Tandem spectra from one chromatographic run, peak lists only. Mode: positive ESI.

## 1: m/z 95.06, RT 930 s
strong (>30%): 53.9977 54.0343 95.0601
medium (5-30%): 56.9101 68.0496

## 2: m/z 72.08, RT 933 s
strong (>30%): 55.0547 72.0810
medium (5-30%): 57.0578
weak (<5%): 53.0389 56.0498

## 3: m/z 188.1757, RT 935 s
strong (>30%): 72.0810 100.0755
medium (5-30%): 64.9274 89.0285 117.1026 123.9649 171.1496 188.1741

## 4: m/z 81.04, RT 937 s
strong (>30%): 54.0343
medium (5-30%): 53.9977
weak (<5%): 74.0214

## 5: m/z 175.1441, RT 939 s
strong (>30%): 70.0649 84.0809 116.0709
medium (5-30%): 56.0498 60.0810 130.0864 130.1219 175.1443
weak (<5%): 67.0544

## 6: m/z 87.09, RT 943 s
strong (>30%): 70.0649
medium (5-30%): 53.0389 58.0655 87.0918

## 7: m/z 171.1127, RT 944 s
strong (>30%): 125.1076 171.1132
medium (5-30%): 55.0543 57.0578 72.0446 84.0802 89.0707 108.0804 111.0919
weak (<5%): 72.0804 83.0858 100.1125 113.1069 142.0849

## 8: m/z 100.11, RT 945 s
strong (>30%): 55.0544 72.0811 100.1125
medium (5-30%): 83.0858
weak (<5%): 68.0699

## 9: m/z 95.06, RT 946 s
strong (>30%): 53.9977 54.0343 95.0601
medium (5-30%): 68.0497

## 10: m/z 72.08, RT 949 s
strong (>30%): 55.0547 72.0810
medium (5-30%): 57.0574
weak (<5%): 53.0389 56.0498

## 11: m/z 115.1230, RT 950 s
strong (>30%): 55.0544 72.0806
medium (5-30%): 57.0575 74.0965 98.0962
weak (<5%): 70.0649 115.1233

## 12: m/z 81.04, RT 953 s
strong (>30%): 54.0343
medium (5-30%): 53.0767 53.9977 63.0897

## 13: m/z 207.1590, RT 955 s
strong (>30%): 57.0702 89.0596
medium (5-30%): 55.0547 83.0858 101.0964 133.0771 133.0859 140.0556 151.0959

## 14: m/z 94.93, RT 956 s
strong (>30%): 53.9978 54.0343
medium (5-30%): 68.0496 94.9292

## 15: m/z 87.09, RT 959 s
strong (>30%): 70.0650
medium (5-30%): 53.0390 58.0656 87.0920

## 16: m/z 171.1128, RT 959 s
strong (>30%): 125.1076 171.1133
medium (5-30%): 55.0547 57.0574 72.0445 84.0810 89.0707 108.0805 111.0920
weak (<5%): 72.0805 83.0858 100.1116

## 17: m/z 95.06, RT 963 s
strong (>30%): 53.9978 95.0601
medium (5-30%): 54.0342 68.0496
weak (<5%): 56.9043

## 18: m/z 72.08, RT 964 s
strong (>30%): 55.0547 72.0810
medium (5-30%): 57.0578
weak (<5%): 56.0497

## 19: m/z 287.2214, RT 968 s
strong (>30%): 69.0701 111.1164
medium (5-30%): 55.0543
weak (<5%): 53.0023

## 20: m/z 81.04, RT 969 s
strong (>30%): 54.0342
medium (5-30%): 53.9977 54.9240 58.0357 66.9389

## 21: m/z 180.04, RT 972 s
strong (>30%): 56.9652
medium (5-30%): 97.9909 105.0334 116.0023

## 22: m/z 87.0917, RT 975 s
strong (>30%): 70.0650
medium (5-30%): 53.0390 58.0656 87.0920

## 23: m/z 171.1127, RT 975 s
strong (>30%): 125.1076 171.1132
medium (5-30%): 57.0574 72.0445 89.0707 108.0805 111.0919
weak (<5%): 55.0547 72.0804 83.0600 83.0858 84.0810 100.1115 113.1080

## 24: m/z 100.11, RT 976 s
strong (>30%): 55.0544 72.0806 100.1116
weak (<5%): 83.0851 95.0108

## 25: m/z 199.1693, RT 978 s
strong (>30%): 69.0701 111.1165
medium (5-30%): 53.0023 55.0545

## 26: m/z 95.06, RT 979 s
strong (>30%): 53.9978 54.0342 95.0600
medium (5-30%): 68.0497 88.0808

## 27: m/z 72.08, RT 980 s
strong (>30%): 55.0547 72.0810
medium (5-30%): 57.0578
weak (<5%): 53.0389 56.0498

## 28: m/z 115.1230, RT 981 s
strong (>30%): 55.0544 72.0806
medium (5-30%): 57.0575 74.0965 98.0962
weak (<5%): 58.0655 115.1232

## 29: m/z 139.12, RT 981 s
strong (>30%): 56.9651 139.1229
medium (5-30%): 98.0970 111.0920
weak (<5%): 54.9440 70.0655 91.9409 100.9125 109.0753

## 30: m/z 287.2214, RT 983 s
strong (>30%): 69.0700 111.1164
medium (5-30%): 53.0026 55.0547
weak (<5%): 117.1411 222.1016

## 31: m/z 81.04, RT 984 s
strong (>30%): 53.9977 54.0343
medium (5-30%): 73.0294 77.0436

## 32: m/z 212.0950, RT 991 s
strong (>30%): 212.0959
medium (5-30%): 58.0653 72.0806 90.0914 123.0109
weak (<5%): 53.0023 59.0495 70.0649 88.0754 141.0211 168.0683

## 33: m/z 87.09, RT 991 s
strong (>30%): 70.0650
medium (5-30%): 53.0390 58.0656 87.0919

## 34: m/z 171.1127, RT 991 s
strong (>30%): 125.1075 171.1130
medium (5-30%): 57.0574 72.0444 89.0707 108.0805 111.0920
weak (<5%): 55.0547 72.0810 83.0858 84.0810 100.1115 154.0867

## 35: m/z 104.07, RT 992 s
strong (>30%): 58.0657 60.0811
weak (<5%): 59.0730

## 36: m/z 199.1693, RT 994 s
strong (>30%): 69.0700 111.1163
medium (5-30%): 53.0027 55.0548

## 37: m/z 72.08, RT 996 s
strong (>30%): 55.0547 72.0810
medium (5-30%): 57.0574
weak (<5%): 53.0389 56.0498

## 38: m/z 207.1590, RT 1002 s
strong (>30%): 57.0702 89.0596
medium (5-30%): 101.0964 133.0858 151.0959
weak (<5%): 55.0547

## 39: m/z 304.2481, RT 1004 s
strong (>30%): 69.0700 111.1164
medium (5-30%): 53.0028 55.0548 199.1687
weak (<5%): 83.0851

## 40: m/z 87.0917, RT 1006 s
strong (>30%): 70.0650
medium (5-30%): 53.0391 58.0656 87.0919

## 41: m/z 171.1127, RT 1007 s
strong (>30%): 125.1076 171.1132
medium (5-30%): 55.0547 57.0574 72.0445 84.0810 89.0707 108.0805 111.0920
weak (<5%): 68.0497 83.0851 100.1125 126.0917 154.0867

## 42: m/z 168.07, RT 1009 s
strong (>30%): 168.0678
medium (5-30%): 89.0596 95.0601 123.0108

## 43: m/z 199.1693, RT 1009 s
strong (>30%): 69.0699 111.1173
medium (5-30%): 53.0027 55.0547
weak (<5%): 83.0858

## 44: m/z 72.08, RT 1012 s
strong (>30%): 55.0547 72.0810
medium (5-30%): 57.0574
weak (<5%): 53.0389 56.0498

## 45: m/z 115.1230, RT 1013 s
strong (>30%): 55.0544 72.0806
medium (5-30%): 57.0575 74.0965 98.0960 115.1231
weak (<5%): 58.0655 70.0649

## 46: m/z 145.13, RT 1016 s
strong (>30%): 62.9293 121.9667
medium (5-30%): 86.0967 103.9552
weak (<5%): 97.0756

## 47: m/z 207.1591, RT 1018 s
strong (>30%): 57.0700 89.0596
medium (5-30%): 55.0543 83.0599 101.0954 107.0709 133.0858 145.1222 151.0958

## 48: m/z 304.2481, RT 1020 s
strong (>30%): 69.0700 111.1164
medium (5-30%): 53.0024 55.0544 199.1684
weak (<5%): 83.0851

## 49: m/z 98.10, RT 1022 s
strong (>30%): 70.0650 98.0962
medium (5-30%): 55.0547 56.9651

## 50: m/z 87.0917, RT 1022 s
strong (>30%): 70.0650
medium (5-30%): 53.0390 58.0655 87.0918

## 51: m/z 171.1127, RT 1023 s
strong (>30%): 125.1077 171.1134
medium (5-30%): 55.0543 57.0574 72.0446 84.0810 89.0707 108.0805 111.0920
weak (<5%): 70.0655 72.0810 83.0858 114.0911 154.0867

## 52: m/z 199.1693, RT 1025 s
strong (>30%): 69.0700 111.1163
medium (5-30%): 53.0026 55.0547 83.0851
weak (<5%): 158.1530

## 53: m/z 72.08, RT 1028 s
strong (>30%): 55.0547 72.0810
medium (5-30%): 57.0578
weak (<5%): 53.0389 56.0497

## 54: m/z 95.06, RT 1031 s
strong (>30%): 53.9977 95.0599
medium (5-30%): 54.0342 68.0496

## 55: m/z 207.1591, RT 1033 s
strong (>30%): 57.0701 89.0596
medium (5-30%): 55.0547 83.0851 98.0933 101.0964 151.0959 195.9295
weak (<5%): 54.0214

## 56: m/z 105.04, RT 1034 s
strong (>30%): 60.0811 61.0843
medium (5-30%): 59.0687 70.0649

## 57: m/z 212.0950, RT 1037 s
strong (>30%): 212.0958
medium (5-30%): 58.0652 72.0806 90.0914 123.0109 168.0677
weak (<5%): 53.0023 59.0493 70.0649 86.0960 88.0753 141.0210 166.0527

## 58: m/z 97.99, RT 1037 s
strong (>30%): 56.9651 70.0650
medium (5-30%): 56.0259 83.0729

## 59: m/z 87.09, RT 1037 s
strong (>30%): 70.0651
medium (5-30%): 53.0391 58.0651 87.0920

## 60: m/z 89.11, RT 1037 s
strong (>30%): 72.0806
medium (5-30%): 55.0544 57.0575 72.0446

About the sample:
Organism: Homo sapiens
Mass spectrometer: Q Exactive
Preparation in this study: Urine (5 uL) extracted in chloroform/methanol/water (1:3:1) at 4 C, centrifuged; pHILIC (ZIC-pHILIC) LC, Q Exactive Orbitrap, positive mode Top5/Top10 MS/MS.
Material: urine
Method: pHILIC, Q Exactive, positive mode MS/MS
Clinical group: resistant hypertension patients
Extract: chloroform/methanol/water (1:3:1)
Smoking: NonSmoker
Study: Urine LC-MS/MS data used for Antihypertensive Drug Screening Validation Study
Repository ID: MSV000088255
